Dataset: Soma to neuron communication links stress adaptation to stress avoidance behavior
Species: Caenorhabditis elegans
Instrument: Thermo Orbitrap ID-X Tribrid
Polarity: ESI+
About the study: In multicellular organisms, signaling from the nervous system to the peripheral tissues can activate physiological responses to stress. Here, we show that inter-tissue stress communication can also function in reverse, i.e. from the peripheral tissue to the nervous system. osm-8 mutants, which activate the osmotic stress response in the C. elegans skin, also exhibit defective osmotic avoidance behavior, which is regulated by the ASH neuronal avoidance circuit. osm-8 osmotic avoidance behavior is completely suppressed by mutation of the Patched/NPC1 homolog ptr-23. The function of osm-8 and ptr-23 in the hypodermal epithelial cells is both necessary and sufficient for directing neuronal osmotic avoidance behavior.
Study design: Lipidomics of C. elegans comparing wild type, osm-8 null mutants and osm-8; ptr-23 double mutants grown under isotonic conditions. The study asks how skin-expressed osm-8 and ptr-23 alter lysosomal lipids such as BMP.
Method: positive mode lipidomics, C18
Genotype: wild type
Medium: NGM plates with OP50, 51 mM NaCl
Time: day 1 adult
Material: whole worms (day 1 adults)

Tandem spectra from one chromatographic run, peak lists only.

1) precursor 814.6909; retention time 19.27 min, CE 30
| m/z | rel. int. |
|---|---|
| 95.0853 | 378 |
| 102.1014 | 442 |
| 184.0733 | 999 |
| 596.5081 | 395 |

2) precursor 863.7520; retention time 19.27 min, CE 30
| m/z | rel. int. |
|---|---|
| 93.0697 | 757 |
| 95.0855 | 999 |
| 109.1011 | 767 |
| 119.0852 | 588 |
| 121.1010 | 778 |
| 131.0861 | 676 |
| 135.1164 | 722 |
| 184.0735 | 671 |
| 544.4417 | 932 |
| 550.4913 | 571 |

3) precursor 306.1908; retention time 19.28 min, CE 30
| m/z | rel. int. |
|---|---|
| 52.0698 | 855 |
| 58.0347 | 999 |
| 69.9132 | 844 |
| 183.9793 | 857 |

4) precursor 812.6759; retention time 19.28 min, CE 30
| m/z | rel. int. |
|---|---|
| 93.0698 | 355 |
| 95.0853 | 746 |
| 107.0852 | 533 |
| 121.1010 | 553 |
| 135.1169 | 557 |
| 163.1492 | 315 |
| 184.0744 | 449 |
| 197.0817 | 999 |
| 569.4559 | 452 |
| 609.8596 | 325 |

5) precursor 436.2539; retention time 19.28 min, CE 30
| m/z | rel. int. |
|---|---|
| 71.0853 | 132 |
| 149.0231 | 999 |
| 167.0347 | 217 |
| 232.8912 | 64 |
| 248.2341 | 82 |

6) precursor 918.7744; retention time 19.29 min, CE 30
| m/z | rel. int. |
|---|---|
| 109.1009 | 669 |
| 121.1011 | 548 |
| 135.1164 | 641 |
| 149.1325 | 511 |
| 163.1473 | 400 |
| 293.2103 | 593 |
| 339.2899 | 416 |
| 589.5176 | 999 |
| 601.5046 | 561 |
| 603.5294 | 563 |

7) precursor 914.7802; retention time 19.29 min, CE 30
| m/z | rel. int. |
|---|---|
| 109.1011 | 495 |
| 135.1170 | 665 |
| 149.1325 | 476 |
| 184.0736 | 743 |
| 277.2164 | 596 |
| 287.2390 | 496 |
| 325.2733 | 453 |
| 575.5064 | 999 |
| 601.4894 | 643 |
| 611.5058 | 473 |

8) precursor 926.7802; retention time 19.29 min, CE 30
| m/z | rel. int. |
|---|---|
| 107.0852 | 646 |
| 109.1011 | 476 |
| 121.1013 | 562 |
| 133.1010 | 776 |
| 135.1171 | 824 |
| 145.1012 | 675 |
| 184.0740 | 999 |
| 185.1321 | 480 |
| 589.5224 | 674 |
| 613.5063 | 466 |

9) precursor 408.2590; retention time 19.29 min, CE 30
| m/z | rel. int. |
|---|---|
| 55.9993 | 765 |
| 113.0595 | 933 |
| 382.0777 | 999 |
| 403.6833 | 991 |

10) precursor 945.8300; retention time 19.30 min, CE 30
| m/z | rel. int. |
|---|---|
| 102.1278 | 924 |
| 109.1002 | 544 |
| 135.1174 | 607 |
| 145.9316 | 564 |
| 148.1062 | 515 |
| 293.2098 | 999 |
| 535.7660 | 464 |
| 617.3150 | 726 |
| 646.5151 | 631 |
| 850.1006 | 482 |

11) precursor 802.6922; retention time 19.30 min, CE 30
| m/z | rel. int. |
|---|---|
| 115.0596 | 285 |
| 184.0736 | 999 |
| 188.1712 | 251 |
| 227.7756 | 260 |

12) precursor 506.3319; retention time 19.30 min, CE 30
| m/z | rel. int. |
|---|---|
| 61.2833 | 122 |
| 74.0961 | 165 |
| 80.1732 | 132 |
| 88.1119 | 999 |
| 151.3249 | 133 |

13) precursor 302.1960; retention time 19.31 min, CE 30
| m/z | rel. int. |
|---|---|
| 53.2182 | 999 |
| 58.2371 | 910 |
| 84.1898 | 921 |
| 85.6400 | 784 |
| 92.6473 | 869 |
| 121.3863 | 873 |
| 127.8015 | 854 |
| 194.0351 | 770 |

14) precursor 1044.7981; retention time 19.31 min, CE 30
| m/z | rel. int. |
|---|---|
| 184.0718 | 194 |
| 272.3096 | 233 |
| 310.3098 | 999 |
| 353.3057 | 770 |
| 637.5217 | 797 |

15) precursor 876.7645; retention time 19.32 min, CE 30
| m/z | rel. int. |
|---|---|
| 95.0855 | 999 |
| 105.0697 | 457 |
| 109.1007 | 661 |
| 121.1015 | 663 |
| 135.1171 | 628 |
| 184.0737 | 568 |
| 564.5023 | 470 |
| 573.4868 | 650 |
| 575.5017 | 621 |
| 589.5198 | 490 |

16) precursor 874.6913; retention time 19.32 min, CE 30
| m/z | rel. int. |
|---|---|
| 93.0695 | 621 |
| 95.0853 | 912 |
| 109.1013 | 999 |
| 119.0857 | 531 |
| 121.1011 | 563 |
| 131.0854 | 516 |
| 563.5079 | 485 |
| 575.4883 | 656 |
| 587.5013 | 490 |
| 589.4875 | 951 |

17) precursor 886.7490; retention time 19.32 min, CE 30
| m/z | rel. int. |
|---|---|
| 121.1009 | 59 |
| 184.0729 | 999 |
| 269.8407 | 55 |
| 277.2181 | 67 |
| 281.0487 | 57 |
| 317.2393 | 56 |
| 325.2750 | 65 |
| 478.2973 | 79 |
| 549.4871 | 238 |
| 602.0392 | 70 |

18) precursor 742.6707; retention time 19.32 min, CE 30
| m/z | rel. int. |
|---|---|
| 93.3154 | 939 |
| 102.2340 | 999 |
| 201.7694 | 962 |
| 218.9433 | 992 |

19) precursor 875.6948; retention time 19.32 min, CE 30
| m/z | rel. int. |
|---|---|
| 95.0854 | 587 |
| 97.1013 | 321 |
| 109.1002 | 411 |
| 119.0859 | 307 |
| 123.1164 | 326 |
| 133.1008 | 337 |
| 135.1168 | 380 |
| 173.1333 | 305 |
| 184.0727 | 999 |
| 452.2804 | 395 |

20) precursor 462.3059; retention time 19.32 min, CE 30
| m/z | rel. int. |
|---|---|
| 88.1121 | 999 |
| 102.1277 | 469 |
| 188.8432 | 136 |
| 343.2350 | 145 |

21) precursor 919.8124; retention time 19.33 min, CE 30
| m/z | rel. int. |
|---|---|
| 107.0852 | 346 |
| 109.1012 | 481 |
| 121.1010 | 455 |
| 135.1176 | 483 |
| 293.2099 | 379 |
| 339.2894 | 506 |
| 587.5060 | 834 |
| 589.5204 | 999 |
| 601.5182 | 810 |
| 603.5351 | 431 |

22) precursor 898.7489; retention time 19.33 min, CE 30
| m/z | rel. int. |
|---|---|
| 95.0850 | 360 |
| 135.1169 | 386 |
| 184.0733 | 999 |
| 564.4485 | 309 |
| 589.5206 | 356 |
| 898.7505 | 685 |

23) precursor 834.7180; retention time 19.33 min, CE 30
| m/z | rel. int. |
|---|---|
| 95.0857 | 825 |
| 115.8468 | 898 |
| 184.0738 | 999 |
| 189.1639 | 865 |
| 386.0455 | 830 |
| 478.3582 | 832 |
| 575.5052 | 953 |

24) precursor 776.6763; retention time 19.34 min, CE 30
| m/z | rel. int. |
|---|---|
| 89.0594 | 759 |
| 184.0730 | 999 |
| 219.0987 | 563 |
| 340.2941 | 673 |
| 581.9999 | 611 |
| 709.3495 | 601 |

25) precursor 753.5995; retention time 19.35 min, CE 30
| m/z | rel. int. |
|---|---|
| 88.1121 | 285 |
| 102.1281 | 196 |
| 114.8671 | 118 |
| 184.0730 | 210 |
| 291.0726 | 116 |
| 498.8573 | 123 |
| 753.5988 | 999 |

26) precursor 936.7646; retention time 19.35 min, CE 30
| m/z | rel. int. |
|---|---|
| 121.1014 | 530 |
| 184.0743 | 999 |
| 297.7112 | 436 |

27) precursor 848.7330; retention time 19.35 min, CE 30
| m/z | rel. int. |
|---|---|
| 95.0854 | 999 |
| 109.1010 | 689 |
| 184.0738 | 976 |
| 535.4537 | 507 |
| 563.4711 | 727 |
| 617.5425 | 867 |
| 752.7544 | 497 |

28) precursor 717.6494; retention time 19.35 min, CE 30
| m/z | rel. int. |
|---|---|
| 175.9672 | 44 |
| 233.2656 | 41 |
| 504.2149 | 44 |
| 717.6569 | 999 |

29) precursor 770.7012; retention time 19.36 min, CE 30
| m/z | rel. int. |
|---|---|
| 81.8916 | 276 |
| 88.1120 | 999 |
| 98.8815 | 287 |
| 184.0731 | 283 |
| 273.1958 | 301 |
| 297.2119 | 273 |
| 326.1263 | 292 |
| 346.9791 | 299 |
| 423.9822 | 273 |
| 751.1075 | 300 |

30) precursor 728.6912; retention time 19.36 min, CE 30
| m/z | rel. int. |
|---|---|
| 122.3372 | 999 |
| 558.1538 | 898 |

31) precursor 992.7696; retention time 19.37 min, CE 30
| m/z | rel. int. |
|---|---|
| 107.9642 | 842 |
| 111.5890 | 735 |
| 210.6991 | 999 |
| 223.5091 | 865 |
| 450.7047 | 867 |

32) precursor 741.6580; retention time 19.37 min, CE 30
| m/z | rel. int. |
|---|---|
| 95.0854 | 832 |
| 101.8931 | 798 |
| 719.3287 | 999 |

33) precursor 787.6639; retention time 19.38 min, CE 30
| m/z | rel. int. |
|---|---|
| 88.1121 | 601 |
| 93.0696 | 361 |
| 95.0854 | 522 |
| 121.1014 | 262 |
| 123.1179 | 353 |
| 135.1166 | 361 |
| 168.8078 | 252 |
| 184.0737 | 999 |
| 414.7842 | 321 |
| 492.4153 | 286 |

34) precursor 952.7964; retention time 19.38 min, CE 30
| m/z | rel. int. |
|---|---|
| 105.0698 | 999 |
| 123.9219 | 748 |
| 246.7904 | 806 |
| 384.7075 | 988 |

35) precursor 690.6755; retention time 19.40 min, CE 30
| m/z | rel. int. |
|---|---|
| 88.1117 | 778 |
| 347.5588 | 999 |
| 382.3387 | 778 |
| 436.1161 | 719 |

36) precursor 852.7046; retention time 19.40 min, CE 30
| m/z | rel. int. |
|---|---|
| 93.0698 | 597 |
| 95.0852 | 946 |
| 97.1013 | 523 |
| 109.1011 | 802 |
| 121.1010 | 475 |
| 535.4682 | 814 |
| 537.4873 | 999 |
| 549.4846 | 557 |
| 563.5069 | 660 |
| 575.5065 | 794 |

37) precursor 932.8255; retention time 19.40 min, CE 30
| m/z | rel. int. |
|---|---|
| 102.1276 | 904 |
| 107.0852 | 334 |
| 109.1012 | 639 |
| 121.1012 | 617 |
| 133.1013 | 361 |
| 149.1319 | 418 |
| 277.2161 | 311 |
| 603.5358 | 999 |
| 613.5060 | 314 |
| 615.4955 | 314 |

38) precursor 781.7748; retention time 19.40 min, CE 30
| m/z | rel. int. |
|---|---|
| 88.1119 | 999 |
| 118.1226 | 113 |
| 184.0734 | 113 |
| 550.4930 | 157 |

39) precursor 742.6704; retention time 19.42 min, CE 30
| m/z | rel. int. |
|---|---|
| 195.7720 | 999 |
| 257.1101 | 804 |
| 449.1348 | 755 |
| 475.0725 | 799 |

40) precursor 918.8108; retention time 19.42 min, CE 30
| m/z | rel. int. |
|---|---|
| 103.0981 | 398 |
| 109.1010 | 564 |
| 123.1169 | 532 |
| 293.2113 | 631 |
| 315.7362 | 453 |
| 361.9428 | 435 |
| 587.5016 | 999 |
| 591.5395 | 558 |
| 794.2366 | 488 |

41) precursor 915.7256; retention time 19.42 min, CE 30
| m/z | rel. int. |
|---|---|
| 105.0696 | 694 |
| 121.1011 | 911 |
| 131.0858 | 657 |
| 133.1005 | 749 |
| 135.1169 | 999 |
| 161.1325 | 730 |
| 577.5186 | 768 |
| 578.5258 | 776 |
| 596.4747 | 671 |
| 602.5240 | 729 |

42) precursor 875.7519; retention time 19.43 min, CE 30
| m/z | rel. int. |
|---|---|
| 95.0855 | 832 |
| 108.0768 | 295 |
| 109.1011 | 431 |
| 119.0859 | 383 |
| 184.0740 | 999 |
| 201.1639 | 419 |
| 277.2153 | 526 |
| 564.5106 | 489 |
| 738.6199 | 299 |

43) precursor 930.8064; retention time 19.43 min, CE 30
| m/z | rel. int. |
|---|---|
| 109.1012 | 919 |
| 112.9984 | 579 |
| 135.1169 | 999 |
| 161.1324 | 648 |
| 452.7892 | 595 |
| 696.8018 | 649 |

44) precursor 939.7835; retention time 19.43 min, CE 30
| m/z | rel. int. |
|---|---|
| 108.1170 | 704 |
| 109.1010 | 613 |
| 121.1009 | 999 |
| 135.1788 | 616 |
| 184.0733 | 671 |
| 320.1766 | 668 |
| 537.7927 | 590 |

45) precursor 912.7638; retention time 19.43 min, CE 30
| m/z | rel. int. |
|---|---|
| 118.1221 | 170 |
| 184.0730 | 999 |
| 288.1190 | 77 |
| 428.7403 | 85 |
| 575.4996 | 172 |
| 656.6132 | 87 |
| 776.6202 | 85 |

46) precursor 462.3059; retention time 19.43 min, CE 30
| m/z | rel. int. |
|---|---|
| 88.1120 | 999 |
| 102.1277 | 385 |
| 131.0390 | 101 |
| 258.2755 | 115 |

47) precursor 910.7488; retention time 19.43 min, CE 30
| m/z | rel. int. |
|---|---|
| 95.0850 | 365 |
| 103.7837 | 327 |
| 279.3563 | 258 |
| 726.2214 | 275 |
| 910.7469 | 999 |

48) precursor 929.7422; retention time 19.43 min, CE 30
| m/z | rel. int. |
|---|---|
| 97.1009 | 446 |
| 109.1009 | 408 |
| 119.0859 | 376 |
| 133.1015 | 474 |
| 135.1164 | 711 |
| 287.2375 | 896 |
| 589.5181 | 990 |
| 590.5229 | 999 |
| 625.5209 | 400 |
| 626.5213 | 560 |

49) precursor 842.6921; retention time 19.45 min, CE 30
| m/z | rel. int. |
|---|---|
| 95.0857 | 999 |
| 109.1011 | 653 |
| 135.1170 | 492 |
| 197.0803 | 977 |
| 198.0852 | 688 |
| 208.9238 | 484 |
| 257.2680 | 419 |
| 419.9134 | 436 |
| 620.2716 | 475 |
| 703.6638 | 540 |

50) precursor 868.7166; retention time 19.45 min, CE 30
| m/z | rel. int. |
|---|---|
| 95.0850 | 339 |
| 122.8977 | 286 |
| 149.1319 | 348 |
| 252.7356 | 280 |
| 568.1240 | 307 |
| 868.7259 | 999 |

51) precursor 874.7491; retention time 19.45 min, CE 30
| m/z | rel. int. |
|---|---|
| 95.0853 | 570 |
| 135.1166 | 419 |
| 184.0738 | 772 |
| 277.2164 | 999 |
| 325.2729 | 400 |
| 561.4805 | 365 |
| 563.4982 | 496 |
| 575.4753 | 627 |
| 589.4929 | 933 |
| 615.4996 | 374 |

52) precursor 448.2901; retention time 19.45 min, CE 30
| m/z | rel. int. |
|---|---|
| 74.0963 | 111 |
| 88.1120 | 999 |
| 92.9054 | 77 |
| 102.1276 | 209 |

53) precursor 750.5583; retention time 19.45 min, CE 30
| m/z | rel. int. |
|---|---|
| 88.1119 | 999 |
| 95.0856 | 32 |
| 102.1277 | 56 |
| 506.4263 | 47 |

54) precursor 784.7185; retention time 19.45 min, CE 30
| m/z | rel. int. |
|---|---|
| 88.1122 | 754 |
| 102.1277 | 999 |
| 184.0739 | 747 |
| 729.2866 | 226 |

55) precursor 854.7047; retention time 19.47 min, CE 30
| m/z | rel. int. |
|---|---|
| 95.0852 | 490 |
| 103.6219 | 331 |
| 212.7316 | 347 |
| 240.3696 | 362 |
| 854.7098 | 999 |

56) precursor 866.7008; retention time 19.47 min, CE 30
| m/z | rel. int. |
|---|---|
| 95.0855 | 805 |
| 121.1016 | 721 |
| 303.3451 | 591 |
| 395.1720 | 513 |
| 497.2275 | 623 |
| 547.4769 | 651 |
| 561.4847 | 999 |
| 562.4866 | 675 |
| 590.5261 | 719 |

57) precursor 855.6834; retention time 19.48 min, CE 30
| m/z | rel. int. |
|---|---|
| 95.0853 | 999 |
| 109.1010 | 502 |
| 121.1014 | 410 |
| 123.1165 | 384 |
| 147.1172 | 335 |
| 261.2207 | 518 |
| 531.4758 | 488 |
| 577.5174 | 349 |
| 585.4934 | 425 |
| 587.5029 | 917 |

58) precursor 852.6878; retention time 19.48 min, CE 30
| m/z | rel. int. |
|---|---|
| 95.0856 | 759 |
| 121.1013 | 568 |
| 123.1168 | 603 |
| 133.1007 | 615 |
| 135.1173 | 458 |
| 177.1637 | 477 |
| 184.0736 | 674 |
| 365.3110 | 416 |
| 547.4743 | 558 |
| 549.4867 | 999 |

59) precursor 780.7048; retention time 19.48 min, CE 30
| m/z | rel. int. |
|---|---|
| 88.1120 | 999 |
| 118.1226 | 159 |
| 184.0732 | 135 |
| 673.9501 | 68 |

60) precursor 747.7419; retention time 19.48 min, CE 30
| m/z | rel. int. |
|---|---|
| 89.0597 | 488 |
| 102.1278 | 999 |
| 133.0857 | 471 |
| 406.9117 | 299 |
| 456.1411 | 292 |
| 505.4240 | 457 |
| 612.8859 | 350 |
